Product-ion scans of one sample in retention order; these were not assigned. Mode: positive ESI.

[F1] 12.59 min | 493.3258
493.329 (100), 491.822 (17), 491.447 (29), 491.310 (90), 490.441 (20), 476.326 (15), 463.813 (20), 453.184 (39), 452.184 (23), 451.185 (36), 446.340 (15), 430.332 (16), 405.311 (16), 394.238 (19), 386.234 (15), 359.227 (18), 323.198 (15), 282.075 (17), 281.089 (18), 280.080 (23), 272.011 (17), 246.045 (14), 238.040 (15), 198.132 (14), 172.051 (24), 167.985 (15), 135.003 (24), 127.113 (15)

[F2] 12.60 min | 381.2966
381.297 (100), 378.211 (4), 377.735 (3), 377.151 (4), 365.303 (5), 365.273 (5), 364.296 (4), 363.316 (4), 356.212 (5), 353.255 (4), 341.192 (4), 339.180 (5), 321.144 (3), 313.215 (5), 311.018 (4), 297.134 (4), 283.208 (4), 220.838 (3), 218.103 (3), 216.067 (4), 204.145 (3), 187.005 (3), 167.993 (3), 167.040 (5), 136.003 (4), 132.097 (4), 119.087 (5), 116.053 (4)

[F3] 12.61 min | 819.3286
817.674 (9), 817.577 (4), 816.698 (21), 815.697 (22), 809.689 (5), 535.365 (6), 461.335 (4), 443.129 (8), 442.134 (8), 441.131 (32), 440.137 (14), 439.132 (26), 423.301 (5), 382.294 (4), 285.033 (4), 284.298 (7), 245.234 (4), 227.209 (4), 188.142 (5), 185.075 (15), 184.073 (100), 172.115 (9), 170.096 (5), 140.144 (4), 126.054 (4), 125.000 (7), 116.055 (4), 98.988 (4)

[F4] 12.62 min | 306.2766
306.276 (100), 304.295 (2), 304.263 (2), 304.073 (1), 303.095 (1), 288.109 (2), 271.210 (1), 246.111 (1), 240.968 (2), 218.096 (2), 205.199 (1), 204.085 (1), 175.150 (3), 165.159 (2), 139.001 (1), 135.004 (1)

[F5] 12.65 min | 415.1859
415.187 (100), 413.278 (14), 413.227 (8), 413.179 (9), 400.263 (10), 395.286 (10), 377.286 (9), 376.170 (10), 375.278 (8), 373.261 (9), 372.262 (9), 371.253 (8), 362.857 (9), 353.281 (8), 332.193 (8), 327.225 (10), 314.086 (11), 216.181 (10), 180.955 (10), 178.982 (10), 173.073 (9), 172.116 (13), 156.137 (8), 154.087 (8), 146.110 (8), 135.009 (8), 133.101 (9), 116.053 (8)

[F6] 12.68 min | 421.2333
421.240 (11), 282.278 (16), 255.251 (13), 254.247 (100)

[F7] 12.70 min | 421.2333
421.233 (14), 406.350 (4), 400.089 (10), 392.280 (4), 383.082 (5), 382.077 (13), 372.247 (4), 371.744 (5), 371.257 (4), 319.018 (4), 318.006 (18), 310.311 (7), 300.292 (9), 282.280 (9), 267.210 (4), 255.250 (12), 254.248 (100), 229.157 (4), 208.123 (5), 204.088 (4), 198.013 (5), 191.991 (4), 189.005 (4), 184.072 (12), 173.129 (4), 172.118 (10), 150.026 (4), 112.036 (4)

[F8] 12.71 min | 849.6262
846.702 (6), 726.559 (4), 725.563 (7), 626.429 (4), 542.505 (3), 542.471 (4), 506.311 (3), 494.261 (4), 491.310 (6), 465.314 (3), 449.358 (12), 448.358 (25), 447.355 (100), 428.278 (4), 425.285 (4), 425.256 (9), 424.350 (5), 423.339 (8), 422.344 (26), 421.340 (56), 379.974 (4), 333.152 (4), 300.284 (5), 283.268 (3), 267.171 (4), 250.246 (3), 184.072 (10), 135.002 (4)

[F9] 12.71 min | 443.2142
443.214 (100), 441.470 (18), 441.414 (23), 441.347 (20), 441.328 (22), 441.281 (18), 441.272 (21), 441.257 (23), 431.005 (25), 426.279 (19), 425.335 (21), 424.366 (19), 415.204 (28), 365.307 (23), 348.282 (25), 332.811 (22), 319.296 (18), 297.927 (20), 289.211 (18), 282.284 (18), 258.291 (21), 255.220 (18), 254.248 (20), 239.179 (18), 201.007 (18), 137.128 (19), 117.072 (21), 109.065 (18)

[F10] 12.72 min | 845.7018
845.713 (9), 843.680 (4), 843.515 (5), 842.697 (8), 777.537 (5), 726.569 (6), 644.939 (4), 542.489 (4), 499.300 (4), 498.918 (5), 478.335 (4), 477.339 (4), 471.102 (5), 451.919 (4), 448.356 (35), 447.356 (100), 446.373 (5), 431.306 (5), 423.336 (6), 422.342 (30), 421.339 (94), 381.259 (4), 365.300 (6), 292.306 (5), 268.958 (4), 185.076 (5), 184.073 (18), 159.123 (5)

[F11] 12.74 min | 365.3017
365.304 (100), 363.339 (8), 363.279 (7), 351.204 (8), 335.142 (6), 323.292 (11), 320.272 (11), 319.261 (12), 310.320 (6), 280.888 (6), 264.245 (6), 247.236 (8), 247.136 (7), 233.227 (11), 226.957 (9), 221.056 (7), 175.150 (8), 172.119 (8), 165.052 (7), 158.960 (8), 157.106 (6), 149.021 (12), 145.106 (7), 123.081 (8), 109.107 (7), 105.072 (7), 105.029 (7), 91.051 (7)

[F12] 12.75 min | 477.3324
477.335 (100), 475.818 (4), 475.390 (5), 475.318 (35), 474.408 (5), 474.296 (5), 473.316 (3), 462.673 (4), 460.324 (3), 459.311 (4), 440.351 (3), 439.102 (3), 437.254 (4), 433.259 (3), 295.209 (4), 270.977 (6), 241.202 (4), 238.183 (4), 195.094 (4), 189.060 (4), 174.916 (4), 162.066 (3), 150.126 (3), 147.117 (4), 133.098 (3), 131.088 (5), 119.098 (4), 97.100 (4)

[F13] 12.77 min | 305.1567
305.157 (100), 303.126 (6), 285.194 (3), 274.966 (7), 246.179 (4), 135.004 (8), 130.073 (6), 121.105 (8), 116.051 (7)

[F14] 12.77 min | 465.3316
465.337 (100), 463.415 (23), 463.321 (63), 463.230 (9), 463.175 (9), 462.406 (39), 449.346 (13), 448.296 (9), 446.382 (10), 444.399 (10), 425.297 (11), 420.333 (10), 419.342 (10), 403.321 (10), 382.192 (12), 378.249 (9), 362.342 (10), 358.307 (9), 349.822 (11), 329.200 (9), 312.300 (8), 298.273 (9), 249.221 (12), 222.099 (9), 219.167 (9), 211.206 (11), 197.221 (11), 130.157 (10)

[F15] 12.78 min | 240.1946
229.067 (61), 222.185 (92), 207.139 (100), 201.184 (77), 181.162 (62), 163.069 (100), 124.075 (84), 121.100 (77), 110.096 (66), 106.074 (97)

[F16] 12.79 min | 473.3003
473.302 (100), 471.351 (9), 471.323 (18), 471.243 (9), 471.106 (23), 457.040 (8), 455.360 (15), 453.333 (12), 435.327 (8), 435.291 (8), 432.369 (9), 426.349 (8), 395.151 (9), 335.182 (9), 309.300 (13), 270.975 (12), 251.169 (8), 251.144 (8), 232.089 (8), 208.077 (9), 200.951 (13), 177.084 (8), 173.118 (10), 150.130 (8), 137.130 (9), 135.002 (10), 128.145 (8), 119.087 (9)

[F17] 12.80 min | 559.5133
559.510 (100), 549.350 (13), 540.458 (15), 539.330 (15), 521.269 (13), 493.335 (24), 489.842 (15), 484.430 (14), 483.323 (14), 476.374 (14), 467.403 (14), 435.304 (15), 404.919 (14), 389.247 (14), 371.763 (17), 357.261 (19), 335.280 (15), 316.963 (16), 296.900 (15), 285.265 (17), 271.217 (15), 267.122 (14), 240.110 (15), 216.919 (18), 196.099 (18), 185.137 (15), 184.069 (17), 135.002 (20)

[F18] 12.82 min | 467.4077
467.406 (42), 465.692 (18), 465.332 (100), 464.903 (16), 464.422 (39), 464.344 (19), 448.343 (13), 447.324 (13), 427.282 (18), 424.756 (12), 409.236 (11), 401.275 (12), 381.317 (13), 313.184 (12), 297.106 (13), 260.111 (23), 255.159 (16), 242.199 (12), 234.040 (13), 231.174 (14), 203.032 (14), 172.112 (16), 164.003 (12), 163.150 (10), 151.076 (11), 123.084 (12), 116.053 (13), 109.098 (10)

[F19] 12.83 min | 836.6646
836.669 (100), 834.550 (25), 833.696 (21), 833.516 (59), 832.509 (73), 780.615 (19), 777.595 (19), 776.590 (23), 655.615 (19), 654.604 (44), 653.602 (39), 652.601 (74), 612.584 (24), 542.485 (20), 481.369 (19), 479.353 (23), 478.342 (40), 477.334 (70), 378.350 (20), 373.277 (21), 351.148 (19), 270.981 (28), 264.258 (21), 219.173 (19), 186.083 (19), 185.079 (38), 184.075 (57), 146.983 (26)

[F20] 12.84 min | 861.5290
861.519 (22), 806.549 (18), 794.541 (19), 727.548 (19), 726.561 (37), 725.548 (100), 666.489 (37), 543.493 (40), 542.486 (72), 511.303 (17), 510.319 (24), 509.371 (24), 509.327 (29), 508.330 (49), 507.308 (31), 506.335 (26), 503.386 (17), 483.353 (18), 437.312 (16), 425.359 (17), 407.289 (17), 378.330 (36), 347.748 (17), 327.232 (17), 323.151 (16), 206.918 (19), 184.073 (32), 146.979 (23)

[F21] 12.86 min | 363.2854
363.286 (100), 361.320 (10), 361.123 (5), 353.868 (8), 345.277 (6), 342.214 (9), 323.290 (14), 320.289 (8), 319.015 (13), 264.271 (10), 226.956 (23), 221.122 (11), 167.992 (16), 158.966 (28), 150.126 (7), 149.026 (6)

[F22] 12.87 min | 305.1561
305.156 (100), 303.202 (7), 283.128 (6), 221.181 (6), 139.984 (9), 133.103 (7)

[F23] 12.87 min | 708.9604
708.963 (94), 706.585 (37), 706.369 (13), 705.581 (83), 704.571 (14), 703.030 (11), 670.025 (8), 644.013 (13), 565.560 (8), 529.391 (8), 504.499 (10), 485.294 (9), 379.353 (12), 378.337 (23), 369.262 (10), 365.291 (9), 357.356 (15), 356.351 (100), 350.313 (8), 325.208 (8), 286.951 (9), 255.220 (8), 213.163 (9), 190.137 (9), 186.078 (28), 185.076 (32), 184.074 (89), 136.114 (16)

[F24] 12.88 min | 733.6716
592.572 (8), 591.568 (11), 380.342 (12), 380.305 (5), 380.256 (3), 379.337 (24), 379.306 (17), 378.333 (100), 378.298 (43), 378.244 (3), 308.293 (4), 226.951 (3)

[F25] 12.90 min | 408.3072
408.307 (100), 406.329 (8), 398.847 (5), 385.366 (4), 370.808 (5), 366.370 (4), 360.159 (5), 356.289 (5), 355.795 (6), 353.318 (4), 348.290 (5), 281.233 (6), 279.719 (5), 264.270 (18), 229.184 (5), 184.072 (37), 183.122 (5), 166.058 (5), 165.164 (5), 162.137 (5), 150.085 (4), 140.151 (5), 135.003 (7), 125.001 (6), 123.112 (4), 116.051 (5), 105.070 (4), 95.083 (4)

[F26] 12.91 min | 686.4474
686.448 (100), 684.938 (10), 684.464 (16), 683.523 (10), 683.426 (27), 639.366 (11), 629.486 (8), 599.371 (8), 545.597 (13), 379.299 (8), 378.335 (15), 378.294 (8), 358.232 (10), 357.203 (9), 356.340 (9), 320.281 (8), 317.211 (11), 288.988 (8), 283.262 (8), 273.997 (9), 242.924 (9), 226.941 (8), 219.105 (12), 218.113 (10), 217.103 (11), 211.093 (8), 167.998 (10), 137.102 (11)

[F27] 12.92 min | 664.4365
664.438 (100), 662.555 (6), 662.440 (15), 662.161 (6), 661.448 (16), 640.761 (7), 640.328 (5), 623.511 (8), 619.470 (6), 604.415 (7), 598.821 (7), 586.375 (6), 546.485 (6), 443.460 (6), 424.854 (7), 361.187 (6), 360.216 (6), 354.947 (6), 306.887 (6), 284.170 (7), 262.253 (5), 249.183 (6), 234.225 (5), 215.114 (6), 191.148 (6), 172.111 (7), 158.968 (5), 150.133 (5)

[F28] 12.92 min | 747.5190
747.520 (100), 745.553 (17), 744.350 (13), 744.059 (12), 715.464 (14), 667.498 (13), 664.442 (14), 634.855 (13), 501.326 (13), 479.337 (14), 472.910 (12), 435.292 (14), 431.513 (14), 417.275 (13), 393.319 (27), 392.312 (59), 379.326 (14), 323.295 (32), 319.221 (13), 309.290 (16), 271.253 (17), 264.274 (15), 247.033 (14), 237.128 (12), 207.033 (15), 184.074 (68), 181.164 (13), 109.113 (13)

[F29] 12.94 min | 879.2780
811.593 (6), 744.858 (4), 666.483 (4), 608.866 (6), 566.314 (4), 507.122 (4), 482.348 (4), 475.310 (4), 475.015 (4), 474.103 (16), 473.100 (50), 472.109 (27), 471.104 (100), 461.332 (5), 417.315 (4), 346.780 (5), 296.034 (4), 288.038 (5), 287.031 (4), 268.021 (4), 214.169 (5), 200.950 (6), 174.109 (4), 173.119 (5), 172.116 (23), 146.983 (10), 128.147 (4), 116.059 (5)

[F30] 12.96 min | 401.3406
401.340 (100), 399.330 (6), 384.326 (7), 383.322 (10), 378.749 (7), 373.958 (7), 354.370 (6), 295.165 (7), 262.261 (6), 260.015 (7), 243.045 (6), 231.217 (7), 211.152 (8), 184.073 (16), 177.132 (6), 175.110 (8), 171.118 (8), 163.156 (7), 161.095 (8), 158.106 (6), 147.119 (14), 147.096 (8), 143.085 (6), 121.070 (7), 119.081 (6), 105.070 (7), 97.096 (7), 96.087 (7)

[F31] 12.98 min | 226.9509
185.104 (69), 181.154 (68), 161.968 (88), 158.965 (79), 154.993 (100), 142.123 (50), 116.955 (91), 114.129 (74), 98.962 (63)

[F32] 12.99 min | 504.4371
504.444 (100), 502.441 (11), 501.438 (8), 466.351 (7), 465.375 (6), 465.322 (8), 463.294 (6), 462.339 (14), 462.271 (8), 461.338 (17), 460.331 (12), 446.348 (7), 341.205 (11), 312.167 (8), 284.039 (6), 236.059 (6), 234.039 (7), 208.097 (7), 184.983 (7), 173.124 (9), 172.114 (7), 171.024 (7), 157.134 (7), 156.122 (9), 151.152 (9), 150.131 (16), 145.106 (8), 105.070 (7)

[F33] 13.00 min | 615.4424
615.442 (100), 613.543 (3), 613.452 (9), 613.289 (6), 612.461 (2), 612.269 (3), 583.357 (2), 570.427 (2), 541.384 (2), 532.975 (3), 501.784 (2), 480.382 (2), 413.259 (3), 337.174 (2), 331.176 (4), 321.297 (2), 320.299 (3), 308.293 (2), 271.240 (2), 255.220 (2), 231.168 (2), 203.063 (2), 189.144 (4), 185.999 (2), 173.080 (2), 151.131 (2), 150.150 (2), 150.129 (6)

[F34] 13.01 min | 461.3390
461.338 (100), 459.805 (5), 459.323 (84), 458.379 (8), 446.289 (6), 441.373 (6), 437.292 (7), 425.293 (7), 422.303 (6), 421.294 (11), 420.329 (5), 420.288 (7), 419.280 (5), 391.744 (6), 387.208 (5), 318.855 (6), 301.282 (6), 301.254 (7), 296.297 (6), 284.177 (6), 260.200 (6), 221.136 (6), 203.089 (7), 184.072 (8), 149.125 (7), 141.914 (6), 135.080 (7), 133.101 (5)

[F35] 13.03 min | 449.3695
449.370 (100), 447.352 (11), 446.387 (2), 418.280 (2), 408.295 (2), 407.299 (2), 389.314 (2), 381.298 (4), 378.350 (2), 352.275 (3), 324.276 (2), 310.311 (5), 280.252 (2), 245.229 (3), 243.945 (2), 211.171 (2), 197.095 (2), 191.186 (3), 175.153 (2), 169.989 (7), 169.122 (2), 168.996 (13), 167.993 (47), 153.996 (2), 149.130 (2), 137.098 (2), 123.115 (2), 111.114 (2)

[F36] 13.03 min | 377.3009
377.301 (100), 375.375 (9), 375.299 (7), 375.237 (8), 375.175 (8), 373.862 (8), 373.773 (4), 373.292 (4), 337.112 (8), 336.309 (6), 335.305 (11), 334.314 (19), 333.283 (8), 329.255 (6), 317.285 (12), 309.980 (6), 309.885 (5), 307.274 (6), 290.105 (5), 279.167 (9), 243.943 (5), 228.092 (14), 199.157 (11), 158.173 (9), 149.021 (8), 145.102 (11)

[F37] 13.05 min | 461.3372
461.338 (100), 459.483 (3), 459.454 (3), 459.324 (56), 458.379 (3), 458.318 (4), 445.304 (3), 442.337 (3), 421.312 (5), 420.093 (3), 419.287 (3), 417.310 (3), 403.301 (5), 327.232 (3), 321.237 (3), 311.281 (3), 307.173 (3), 304.232 (3), 282.121 (3), 269.228 (3), 261.184 (3), 245.225 (3), 220.179 (3), 197.009 (3), 168.029 (3), 150.136 (3), 136.019 (3), 121.101 (6)

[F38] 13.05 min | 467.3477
467.349 (100), 465.431 (6), 465.412 (4), 465.332 (26), 465.252 (5), 464.425 (8), 464.351 (11), 464.242 (4), 433.326 (4), 429.218 (4), 428.290 (4), 427.307 (6), 426.382 (4), 368.807 (5), 359.250 (4), 337.256 (4), 314.075 (4), 285.154 (4), 284.230 (3), 221.145 (4), 212.164 (3), 212.086 (5), 207.022 (5), 190.117 (4), 184.889 (6), 172.109 (4), 163.043 (4), 139.036 (4)

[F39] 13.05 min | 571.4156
571.416 (100), 569.485 (12), 569.388 (13), 568.874 (5), 568.387 (8), 554.390 (5), 534.088 (5), 525.504 (6), 482.418 (5), 427.319 (5), 381.329 (5), 362.971 (5), 350.317 (5), 293.246 (5), 287.150 (9), 286.298 (6), 285.276 (9), 279.140 (6), 269.087 (6), 268.275 (9), 267.269 (10), 256.296 (5), 238.125 (5), 210.108 (5), 208.212 (5), 189.165 (5), 179.110 (7), 158.066 (6)

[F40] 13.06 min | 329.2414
329.241 (100), 327.343 (15), 327.264 (12), 327.230 (30), 327.158 (11), 313.300 (9), 312.230 (7), 310.292 (11), 307.190 (13), 304.292 (17), 289.253 (21), 286.279 (18), 286.153 (9), 285.274 (11), 283.101 (11), 272.244 (9), 271.240 (9), 269.277 (11), 268.275 (9), 267.261 (11), 257.262 (13), 250.253 (7), 195.125 (8), 184.117 (7), 136.021 (8), 135.006 (12), 123.035 (8), 103.074 (14)

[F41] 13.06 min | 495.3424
495.342 (100), 493.462 (11), 493.382 (8), 493.326 (55), 492.451 (27), 492.355 (8), 492.271 (5), 480.351 (5), 477.325 (7), 465.319 (4), 463.316 (5), 457.360 (5), 457.302 (10), 454.334 (5), 454.190 (4), 451.338 (5), 435.292 (5), 419.300 (6), 407.290 (6), 368.127 (6), 329.245 (5), 313.222 (5), 273.220 (5), 256.276 (6), 247.127 (6), 221.086 (6), 133.101 (5), 122.066 (5)

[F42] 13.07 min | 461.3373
461.339 (100), 459.375 (2), 459.324 (40), 458.471 (2), 458.372 (2), 458.333 (2), 458.296 (2), 443.323 (2), 441.335 (2), 423.321 (3), 423.278 (3), 422.312 (4), 421.315 (3), 420.296 (2), 419.292 (4), 397.263 (2), 342.247 (2), 313.296 (3), 303.185 (3), 286.220 (2), 271.200 (3), 209.137 (2), 195.069 (3), 167.994 (4), 167.091 (3), 158.965 (3), 150.121 (2), 118.032 (2)

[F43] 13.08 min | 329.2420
329.242 (100), 327.227 (24), 312.275 (7), 304.299 (9), 291.748 (4), 290.156 (7), 288.281 (6), 287.278 (10), 286.314 (10), 286.283 (18), 286.159 (11), 267.070 (10), 230.222 (10), 217.887 (6), 200.863 (9), 175.145 (12), 133.100 (9), 119.083 (6), 110.105 (10)

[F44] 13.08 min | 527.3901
527.389 (100), 525.445 (54), 525.393 (6), 525.349 (10), 524.517 (10), 524.436 (7), 509.347 (6), 506.342 (5), 489.355 (6), 489.305 (8), 487.383 (6), 486.381 (8), 485.376 (11), 462.346 (5), 461.336 (6), 461.296 (5), 374.196 (6), 354.340 (6), 339.143 (5), 323.198 (5), 320.110 (5), 282.077 (5), 234.185 (5), 212.240 (6), 206.083 (5), 197.132 (5), 177.160 (5), 150.128 (16)

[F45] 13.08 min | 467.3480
467.349 (100), 465.423 (17), 465.333 (61), 464.427 (21), 464.333 (17), 449.325 (7), 446.415 (7), 443.292 (8), 433.317 (7), 429.306 (11), 407.297 (7), 405.320 (8), 399.360 (7), 397.243 (7), 391.302 (7), 379.206 (7), 370.184 (10), 326.250 (7), 326.192 (7), 237.164 (7), 225.984 (8), 214.149 (8), 173.135 (9), 172.115 (12), 170.021 (15), 147.074 (7), 109.094 (8), 99.045 (7)

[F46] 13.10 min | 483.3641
483.365 (100), 481.463 (26), 481.418 (8), 481.357 (42), 481.248 (15), 480.540 (8), 480.460 (23), 480.357 (39), 464.337 (9), 463.317 (10), 460.215 (10), 442.320 (9), 441.258 (8), 426.422 (8), 401.151 (9), 310.319 (9), 283.265 (9), 282.277 (8), 245.106 (8), 229.163 (15), 216.189 (8), 206.976 (8), 185.131 (9), 179.075 (8), 150.125 (28), 135.001 (8), 116.049 (9), 111.080 (10)

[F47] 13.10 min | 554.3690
554.371 (100), 552.560 (17), 552.451 (15), 552.361 (12), 551.627 (19), 551.534 (17), 551.007 (18), 538.480 (12), 517.169 (13), 513.337 (14), 511.381 (13), 496.382 (13), 489.344 (13), 360.318 (14), 270.283 (12), 257.220 (12), 256.283 (13), 256.222 (18), 251.157 (13), 231.913 (13), 226.955 (12), 215.155 (12), 175.148 (12), 165.144 (13), 163.112 (13), 157.096 (13), 156.135 (14), 150.126 (22)

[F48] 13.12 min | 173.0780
173.079 (100), 160.104 (7), 159.094 (8), 145.078 (8), 135.113 (8), 121.104 (9), 118.970 (5), 113.942 (12)

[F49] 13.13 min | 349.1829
349.186 (100), 347.354 (10), 347.210 (7), 347.180 (6), 347.139 (6), 346.272 (4), 328.244 (10), 327.059 (7), 311.288 (6), 311.126 (9), 309.209 (5), 307.158 (9), 303.178 (6), 285.214 (11), 265.271 (7), 264.276 (10), 255.239 (5), 208.022 (8), 187.026 (7), 184.072 (14), 184.047 (8), 171.115 (6), 166.978 (4), 155.085 (6)

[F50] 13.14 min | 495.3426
495.344 (100), 493.462 (22), 493.365 (24), 493.328 (59), 492.452 (32), 492.355 (14), 492.320 (13), 486.878 (6), 477.339 (10), 476.331 (6), 475.309 (7), 457.310 (7), 456.294 (11), 455.315 (8), 454.323 (6), 450.344 (9), 447.316 (6), 436.326 (7), 435.315 (7), 434.354 (10), 285.181 (7), 283.171 (7), 271.171 (7), 226.953 (14), 216.146 (6), 167.998 (7), 142.083 (7), 90.979 (7)

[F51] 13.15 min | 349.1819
349.181 (100), 347.329 (8), 347.288 (8), 347.217 (10), 347.084 (6), 345.702 (7), 333.308 (9), 320.143 (10), 309.217 (10), 291.249 (10), 289.211 (11), 289.150 (6), 281.957 (9), 277.188 (8), 265.959 (6), 264.274 (15), 184.074 (15), 166.071 (13), 163.071 (8), 149.104 (6), 125.006 (10)

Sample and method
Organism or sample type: Streptococcus pneumoniae
Mass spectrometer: maXis
Material: biofilm extract
Project: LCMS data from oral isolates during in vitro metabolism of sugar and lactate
